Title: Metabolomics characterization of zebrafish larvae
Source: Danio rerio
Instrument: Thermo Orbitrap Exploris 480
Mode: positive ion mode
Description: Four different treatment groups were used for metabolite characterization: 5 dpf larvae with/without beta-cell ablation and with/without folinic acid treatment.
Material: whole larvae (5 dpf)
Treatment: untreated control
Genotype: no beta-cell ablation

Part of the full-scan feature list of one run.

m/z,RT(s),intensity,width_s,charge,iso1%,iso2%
731.606,365,1.5e5,15,1,39,-
284.122,365,2.4e5,23,1,22,-
82.053,366,4.8e5,32,-,-,-
700.572,367,1.8e5,29,-,-,-
274.201,367,1.3e5,14,-,-,-
276.127,367,5.1e5,8,1,17,-
202.072,367,1.8e5,16,-,-,-
828.551,368,5.2e5,22,-,-,-
325.321,368,1.0e5,10,1,33,-
482.324,369,9.0e4,3,-,-,-
141.999,369,2.4e5,8,-,-,-
225.118,369,1.1e5,16,-,-,-
160.097,369,9.4e4,5,-,-,-
276.050,369,9.1e4,4,-,-,-
318.081,370,6.6e5,3,-,-,-
496.340,370,3.0e5,4,1,29,-
194.067,370,2.5e5,3,-,-,-
280.104,370,1.5e5,3,-,-,-
524.372,370,1.1e5,5,-,-,-
218.067,370,1.1e5,2,-,-,-
142.086,370,1.1e5,5,-,-,-
522.356,370,9.3e4,5,-,-,-
361.140,370,8.9e4,4,-,-,-
326.378,371,3.7e5,6,1,25,-
166.086,371,2.9e5,9,-,-,-
526.154,371,1.3e5,4,-,-,-
169.067,371,1.1e5,4,-,-,-
101.071,371,9.0e4,12,-,-,-
446.260,371,6.4e5,4,1,21,-
178.053,371,5.8e5,18,-,-,-
252.128,371,5.6e5,3,-,-,-
184.097,371,5.6e5,3,-,-,-
212.135,371,4.2e5,3,-,-,-
490.286,371,3.9e5,4,1,30,-
363.163,371,2.9e5,3,-,-,-
160.043,371,2.5e5,7,-,-,-
447.151,371,2.4e5,5,1,34,-
534.312,371,2.3e5,3,1,31,-
407.189,371,1.9e5,3,-,-,-
286.140,371,1.9e5,3,-,-,-
